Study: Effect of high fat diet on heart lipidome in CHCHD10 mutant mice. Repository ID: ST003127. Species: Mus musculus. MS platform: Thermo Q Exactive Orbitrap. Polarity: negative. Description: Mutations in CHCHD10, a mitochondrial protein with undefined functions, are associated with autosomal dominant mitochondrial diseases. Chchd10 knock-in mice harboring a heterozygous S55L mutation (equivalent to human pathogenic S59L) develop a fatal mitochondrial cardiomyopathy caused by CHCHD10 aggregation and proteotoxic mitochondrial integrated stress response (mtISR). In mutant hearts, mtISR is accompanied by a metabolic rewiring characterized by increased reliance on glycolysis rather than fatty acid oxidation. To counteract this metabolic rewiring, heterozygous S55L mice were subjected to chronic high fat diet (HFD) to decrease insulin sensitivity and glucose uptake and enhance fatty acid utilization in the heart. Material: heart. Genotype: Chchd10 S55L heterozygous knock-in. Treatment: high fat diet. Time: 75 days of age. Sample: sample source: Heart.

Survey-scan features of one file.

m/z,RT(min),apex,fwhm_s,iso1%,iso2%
1140.493,14.14,7.8e4,21,63,-
1089.492,14.14,6.6e4,21,-,-
1133.475,14.14,6.4e4,8,-,-
786.507,14.14,6.3e4,8,-,-
782.534,14.14,5.7e4,13,-,-
1068.493,14.14,5.1e4,7,-,-
877.216,14.14,4.4e4,8,39,-
1092.478,14.14,4.4e4,6,-,-
1016.485,14.14,3.9e4,24,-,-
960.542,14.16,3.0e5,19,-,-
927.534,14.16,2.2e5,14,-,-
988.539,14.16,1.2e5,14,90,-
894.561,14.16,8.7e4,14,-,-
1096.517,14.16,5.6e4,8,-,-
473.282,14.16,4.9e4,10,-,-
1158.470,14.16,4.1e4,13,82,-
1026.508,14.18,1.8e5,16,-,-
1023.492,14.18,1.1e5,14,-,-
1019.494,14.18,9.6e4,16,79,-
874.446,14.18,8.7e4,12,-,-
221.154,14.18,6.8e4,32,-,-
935.521,14.18,6.0e4,17,-,-
1166.991,14.18,5.2e4,8,-,-
644.438,14.18,4.2e4,13,-,-
218.642,14.20,1.3e5,14,-,-
650.949,14.20,7.8e4,21,-,-
1080.538,14.20,7.8e4,16,-,-
873.875,14.20,5.0e4,10,-,-
958.522,14.22,3.3e5,15,-,-
1027.524,14.22,2.4e5,20,-,-
976.530,14.22,1.3e5,20,-,-
1015.640,14.22,9.2e4,13,80,-
928.539,14.22,8.5e4,13,-,-
1065.486,14.22,5.7e4,16,-,-
218.520,14.22,4.1e4,7,-,-
814.538,14.24,4.8e5,14,34,13
926.531,14.24,3.8e5,13,-,-
1004.519,14.24,3.7e5,16,60,-
932.520,14.24,3.0e5,16,54,37
1072.505,14.24,2.1e5,15,60,-
1022.490,14.24,1.4e5,19,-,-
1061.490,14.24,1.4e5,22,75,41
854.497,14.24,1.0e5,22,-,-
749.545,14.24,9.6e4,12,-,-
918.587,14.24,6.7e4,10,69,-
1002.507,14.24,6.3e4,19,-,-
1146.510,14.24,6.1e4,17,-,-
218.894,14.24,4.9e4,15,-,-
1208.480,14.24,4.9e4,13,-,-
923.490,14.24,4.7e4,7,-,-
1163.498,14.24,4.6e4,16,-,-
309.171,14.24,4.6e4,17,-,-
1577.115,14.24,4.3e4,10,-,-
1024.489,14.26,7.8e4,19,51,-
990.541,14.26,6.9e4,16,-,-
851.563,14.26,5.8e4,7,-,-
1088.482,14.26,5.7e4,17,-,-
880.508,14.26,5.3e4,17,-,-
809.509,14.26,4.6e4,19,-,-
218.768,14.26,4.5e4,14,-,-
277.144,14.26,4.3e4,8,-,-
1079.531,14.28,1.5e5,19,-,-
294.179,14.28,7.4e4,17,-,-
1094.494,14.28,6.5e4,8,-,-
1001.511,14.28,5.2e4,19,-,-
1029.530,14.28,5.1e4,19,-,-
1043.500,14.28,4.6e4,20,-,-
734.477,14.30,2.5e5,13,54,-
1095.512,14.30,1.2e5,19,43,-
961.545,14.30,1.1e5,16,-,-
1090.481,14.30,7.6e4,20,87,61
855.500,14.30,7.1e4,15,-,-
922.485,14.30,6.6e4,13,-,-
977.530,14.30,6.0e4,7,-,-
690.005,14.30,5.3e4,24,-,-
1129.475,14.32,5.4e4,17,-,-
948.498,14.32,5.2e4,21,-,-
1056.528,14.32,4.7e4,15,-,-
802.465,14.32,4.0e4,8,-,-
795.516,14.34,1.0e5,17,48,-
915.478,14.36,1.3e5,12,-,-
790.503,14.36,4.7e4,14,-,-
955.493,14.36,4.0e4,12,-,-
216.497,14.36,3.9e4,7,-,-
653.297,14.38,9.1e4,14,-,-
1055.463,14.38,8.9e4,11,50,-
214.382,14.38,4.3e4,11,-,-
971.498,14.38,4.0e4,5,-,-
993.494,14.40,3.3e5,12,54,16
1010.482,14.40,1.3e5,13,82,24
1078.467,14.40,6.2e4,13,-,-
947.489,14.40,4.4e4,6,-,-
299.919,14.40,4.1e4,32,-,-
942.496,14.42,4.3e5,12,52,-
793.503,14.42,3.7e5,11,48,-
1307.599,14.42,1.8e5,11,56,31
987.477,14.42,1.3e5,12,52,33
977.477,14.42,8.5e4,9,-,-
916.481,14.42,8.3e4,9,70,52
998.449,14.42,5.9e4,6,78,51
1078.046,14.42,5.6e4,15,-,-
1329.581,14.42,5.6e4,11,58,-
1002.448,14.42,5.4e4,13,-,-
1051.448,14.42,4.4e4,16,-,-
736.493,14.43,1.8e5,12,-,-
983.461,14.43,7.3e4,15,-,-
1077.459,14.43,5.5e4,16,-,-
653.799,14.43,5.3e4,12,-,-
958.471,14.43,4.6e4,12,-,-
861.490,14.43,4.2e4,9,-,-
878.496,14.45,1.4e5,11,57,-
1009.474,14.45,8.6e4,21,-,-
763.508,14.45,8.3e4,15,-,-
1077.043,14.45,7.2e4,7,110,-
1079.470,14.45,4.3e4,12,-,-
1165.721,14.47,9.7e4,12,59,-
944.501,14.47,7.8e4,19,39,-
248.922,14.47,6.8e4,22,-,-
1213.744,14.47,4.6e4,12,102,-
895.485,14.47,4.5e4,15,-,-
816.518,14.47,4.3e4,9,-,-
946.483,14.47,4.2e4,9,-,-
883.445,14.49,1.3e5,14,49,-
1081.481,14.49,1.1e5,13,-,-
1104.485,14.49,8.2e4,18,51,-
737.496,14.49,7.7e4,13,37,-
1103.470,14.49,6.0e4,14,-,-
985.458,14.49,5.5e4,14,64,-
893.537,14.49,5.1e4,20,61,-
633.885,14.49,4.9e4,7,-,-
1003.494,14.51,1.0e5,13,-,-
634.882,14.51,7.9e4,32,47,-
558.461,14.51,6.5e4,24,-,-
982.455,14.51,4.5e4,11,-,-
1025.465,14.51,4.4e4,7,-,-
1053.491,14.51,4.1e4,16,92,-
1271.748,14.53,2.0e5,13,72,-
941.490,14.53,1.8e5,18,-,-
1036.498,14.53,1.7e5,15,-,-
768.498,14.53,1.6e5,12,49,18
845.470,14.53,8.3e4,13,49,-
981.506,14.53,6.6e4,13,-,-
1050.441,14.53,5.7e4,12,-,-
984.484,14.53,5.6e4,7,-,-
340.203,14.53,5.2e4,24,-,-
1053.444,14.53,4.9e4,14,52,-
968.512,14.55,5.1e5,15,57,20
1019.510,14.55,4.4e5,14,58,23
821.534,14.55,4.3e5,12,54,18
828.481,14.55,2.2e5,13,50,-
1013.492,14.55,1.4e5,14,75,36
967.496,14.55,1.2e5,13,-,-
1035.483,14.55,7.9e4,16,-,-
220.886,14.55,6.6e4,13,-,-
1028.465,14.55,5.4e4,15,66,-
632.886,14.55,4.7e4,13,-,-
897.470,14.55,4.6e4,11,-,-
1288.737,14.55,4.3e4,12,80,-
1339.734,14.55,4.2e4,7,-,-
1030.480,14.55,4.1e4,11,-,-
1087.496,14.57,1.4e5,15,50,-
1082.483,14.57,7.6e4,12,-,-
764.499,14.57,5.2e4,12,64,-
1026.467,14.57,5.2e4,16,-,-
838.516,14.57,4.9e4,7,-,-
889.521,14.57,4.7e4,11,49,-
924.989,14.57,4.2e4,13,-,-
762.541,14.57,3.8e4,13,-,-
797.535,14.59,2.7e5,12,-,-
1197.748,14.59,2.2e5,12,66,26
916.533,14.59,1.5e5,14,65,-
1155.484,14.59,5.3e4,15,-,-
1118.429,14.59,4.4e4,12,-,-
997.516,14.59,3.9e4,11,-,-
842.515,14.61,1.9e5,11,51,19
924.577,14.61,1.6e5,11,57,28
669.451,14.61,1.3e5,18,40,-
791.518,14.61,1.1e5,14,56,-
896.467,14.61,6.3e4,15,-,-
806.535,14.61,4.6e4,22,64,-
446.376,14.65,7.1e4,13,36,-
977.540,14.65,6.6e4,13,48,-
905.537,14.71,4.8e4,8,-,-
748.514,14.73,1.0e5,11,52,-
693.472,14.73,6.0e4,12,-,-
891.480,14.73,5.9e4,9,48,-
917.484,14.73,5.7e4,11,-,-
853.535,14.73,5.2e4,12,-,-
271.055,14.73,3.8e4,21,-,-
901.507,14.75,4.4e5,9,-,-
557.457,14.75,1.6e5,26,-,-
918.498,14.75,1.6e5,11,48,24
969.492,14.75,1.2e5,8,-,-
1004.188,14.75,5.8e4,12,66,-
986.483,14.75,5.4e4,9,-,-
963.477,14.75,5.0e4,7,43,-
903.514,14.75,4.8e4,8,-,-
917.569,14.75,4.5e4,12,-,-
1315.606,14.75,4.1e4,9,64,-
804.481,14.77,1.0e5,9,36,-
968.563,14.77,9.7e4,12,53,-
904.535,14.77,8.7e4,18,-,-
265.148,14.77,5.8e4,40,-,-
312.172,14.79,7.2e4,57,-,-
907.535,14.81,7.7e4,13,-,-
1070.496,14.81,6.2e4,15,-,-
1133.479,14.81,4.4e4,12,-,-
966.532,14.81,4.2e4,6,-,-
1048.505,14.83,1.4e5,14,67,40
1055.533,14.83,1.1e5,15,55,-
850.629,14.83,1.0e5,13,-,-
999.493,14.83,9.7e4,12,80,40
976.505,14.83,9.6e4,19,40,36
1037.492,14.83,9.0e4,16,104,-
910.515,14.83,8.4e4,15,-,-
1066.480,14.83,7.4e4,14,55,56
1116.493,14.83,6.8e4,14,79,-
1109.475,14.83,5.1e4,12,-,-
1283.598,14.83,4.1e4,16,-,-
902.530,14.85,2.7e5,12,60,-
908.518,14.85,2.5e5,15,-,-
790.541,14.85,2.2e5,13,-,-
1003.525,14.85,2.2e5,15,50,20
830.496,14.85,1.2e5,16,-,-
212.643,14.85,1.1e5,13,-,-
1071.511,14.85,8.5e4,14,54,-
1105.477,14.85,6.6e4,14,-,-
1064.484,14.85,6.6e4,12,97,-
898.486,14.85,5.4e4,13,-,-
1032.529,14.85,4.1e4,8,-,-
719.487,14.87,1.7e5,21,46,-
991.640,14.87,6.1e4,16,60,-
1122.512,14.87,6.1e4,14,70,-
965.521,14.87,5.2e4,22,-,-
1044.494,14.87,4.4e4,14,-,-
935.537,14.89,4.5e5,16,51,18
998.489,14.89,1.1e5,10,-,-
1041.490,14.89,4.3e4,8,-,-
927.522,14.90,3.9e5,14,62,-
980.518,14.90,3.3e5,13,55,20
934.522,14.90,3.0e5,14,-,-
1054.523,14.90,1.8e5,16,-,-
791.541,14.90,1.6e5,10,35,-
843.533,14.90,1.5e5,14,28,-
1002.509,14.90,1.2e5,16,-,-
695.465,14.90,1.2e5,16,40,-
970.519,14.90,9.8e4,15,65,-
964.540,14.90,9.0e4,13,58,-
803.554,14.90,6.8e4,27,-,-
1013.494,14.90,5.2e4,9,-,-
1063.488,14.90,5.2e4,15,-,-
820.514,14.90,5.0e4,6,-,-
1106.483,14.90,4.9e4,12,-,-
989.545,14.90,4.3e4,9,-,-
995.505,14.92,1.2e5,16,53,64
911.519,14.92,5.7e4,14,-,-
943.495,14.92,4.8e4,10,-,-
1011.484,14.92,4.4e4,12,-,-
1134.470,14.92,4.4e4,9,-,-
944.511,14.94,9.8e4,14,-,-
909.514,14.94,5.5e4,17,-,-
831.499,14.96,4.6e4,15,-,-
989.493,14.96,4.5e4,15,-,-
1029.539,14.96,4.1e4,16,-,-
863.565,14.98,1.1e5,15,37,-
710.477,14.98,8.8e4,12,57,-
1012.550,14.98,8.8e4,14,57,-
961.552,14.98,7.4e4,8,58,-
1012.492,14.98,4.2e4,13,-,-
944.563,15.00,3.5e5,13,58,17
1592.069,15.00,2.4e5,9,97,62
893.567,15.00,1.8e5,20,-,-
895.534,15.00,1.5e5,12,40,-
945.516,15.00,6.0e4,10,-,-
992.480,15.00,5.6e4,10,-,-
782.533,15.00,4.2e4,26,-,-
1110.290,15.00,4.1e4,9,-,-
1093.299,15.00,3.9e4,7,-,-
808.550,15.02,8.0e4,15,59,-
815.520,15.02,4.2e4,11,-,-
866.548,15.04,1.1e5,13,-,-
1566.054,15.04,5.4e4,13,75,-
1002.428,15.04,5.1e4,13,-,-
849.505,15.06,2.0e5,14,-,-
894.572,15.06,1.1e5,13,-,-
814.516,15.06,4.0e4,15,-,-
526.448,15.08,3.7e5,11,48,14
1574.022,15.08,2.7e5,11,95,48
916.466,15.08,2.5e5,13,54,-
844.467,15.08,2.4e5,14,59,51
870.470,15.08,2.2e5,13,-,-
884.485,15.08,2.1e5,13,45,-
892.531,15.08,1.9e5,16,38,-
990.469,15.08,1.6e5,14,-,-
516.419,15.08,1.5e5,11,48,18
984.454,15.08,1.4e5,15,-,-
1596.002,15.08,1.1e5,11,116,47
934.439,15.08,9.7e4,14,76,48
812.485,15.08,8.6e4,14,-,-
931.440,15.08,8.4e4,12,80,-
912.454,15.08,7.9e4,13,71,49
887.461,15.08,7.7e4,9,59,41
594.435,15.08,6.3e4,11,-,-
1542.052,15.08,6.0e4,9,111,61
1045.422,15.08,5.9e4,12,-,-
1006.443,15.08,5.8e4,11,-,-
837.491,15.08,5.5e4,11,48,-
543.438,15.10,3.4e5,12,46,13
939.472,15.10,1.9e5,14,44,21
868.535,15.10,1.6e5,12,67,-
906.467,15.10,1.2e5,14,60,-
764.524,15.10,1.0e5,16,35,-
973.442,15.10,8.5e4,12,81,-
1058.458,15.10,5.8e4,15,-,-
1475.058,15.10,5.7e4,7,75,-
650.949,15.10,5.6e4,92,-,-
1041.430,15.10,4.7e4,9,-,-
765.577,15.12,2.2e5,11,43,-
938.457,15.12,1.1e5,14,-,-
1007.460,15.12,8.2e4,14,43,-
900.489,15.12,7.2e4,14,-,-
1000.428,15.12,5.2e4,8,99,-
929.442,15.12,4.0e4,13,-,-
991.477,15.14,8.9e4,15,-,-
985.457,15.14,8.7e4,15,-,-
723.521,15.14,4.9e4,9,-,-
673.526,15.14,4.2e4,8,64,-
832.514,15.16,4.8e5,13,-,-
758.498,15.16,3.8e5,14,45,-
750.540,15.16,9.5e4,12,54,-
956.463,15.16,6.6e4,13,51,-
1052.441,15.16,5.8e4,11,77,-
780.480,15.16,4.1e4,7,-,-
875.483,15.16,4.0e4,5,-,-
863.507,15.18,5.6e4,9,48,-
795.518,15.20,4.2e5,13,46,-
1398.810,15.20,4.0e4,6,-,-
821.472,15.22,5.3e4,8,-,-
242.176,15.22,4.2e4,27,-,-
804.481,15.24,1.9e5,9,54,24
1568.069,15.24,1.0e5,10,123,45
834.566,15.24,6.2e4,14,-,-
955.508,15.24,4.8e4,9,-,-
901.579,15.25,1.8e5,12,24,-
744.498,15.25,6.2e4,15,-,-
874.492,15.25,4.2e4,6,-,-
979.525,15.27,1.8e5,20,-,-
941.539,15.27,7.3e4,13,-,-
1085.474,15.27,4.5e4,13,-,-
1040.480,15.27,4.3e4,10,-,-
1518.052,15.27,4.0e4,7,-,-
911.537,15.29,5.3e5,16,42,-
858.565,15.29,1.6e5,12,63,-
967.640,15.29,1.0e5,10,47,-
1014.502,15.29,8.4e4,10,-,-
870.586,15.29,6.9e4,15,-,-
812.524,15.29,6.8e4,7,-,-
1046.497,15.29,6.1e4,14,-,-
1041.494,15.29,5.6e4,22,-,-
970.496,15.29,4.3e4,10,-,-
1093.497,15.29,4.1e4,7,-,-
1108.470,15.29,4.1e4,8,-,-
784.514,15.31,3.2e5,15,47,-
956.518,15.31,3.2e5,15,51,-
823.551,15.31,2.9e5,10,-,-
900.576,15.31,2.7e5,13,-,-
1024.505,15.31,1.7e5,15,42,-
1030.524,15.31,1.6e5,20,79,48
978.509,15.31,1.2e5,16,-,-
974.491,15.31,1.2e5,15,65,61
206.643,15.31,1.1e5,13,-,-
946.522,15.31,1.0e5,16,58,59
971.494,15.31,6.7e4,19,87,82
1017.488,15.31,6.3e4,10,-,-
1008.528,15.31,4.9e4,14,82,-
271.228,15.31,4.4e4,12,-,-
1081.481,15.31,4.3e4,7,-,-
910.520,15.33,2.6e5,15,-,-
886.514,15.33,1.4e5,16,-,-
996.511,15.33,6.4e4,19,-,-
820.513,15.35,3.2e5,14,-,-
766.538,15.35,3.2e5,13,46,14
878.531,15.35,2.9e5,16,56,-
828.646,15.35,1.3e5,10,-,-
940.539,15.35,1.0e5,14,-,-
828.498,15.35,7.5e4,8,-,-
969.493,15.35,6.8e4,14,-,-
206.893,15.35,6.8e4,13,-,-
1042.482,15.35,6.8e4,15,80,-
695.995,15.35,5.5e4,29,-,-
835.569,15.35,5.1e4,15,-,-
818.532,15.37,3.0e5,17,50,-
958.522,15.37,1.4e5,16,64,-
1013.495,15.37,7.6e4,17,-,-
1092.492,15.37,5.2e4,24,-,-
207.144,15.37,4.8e4,10,-,-
379.268,15.37,4.2e4,6,-,-
1582.102,15.37,3.9e4,15,57,-
828.481,15.39,1.7e5,15,-,-
790.540,15.39,1.1e5,13,55,-
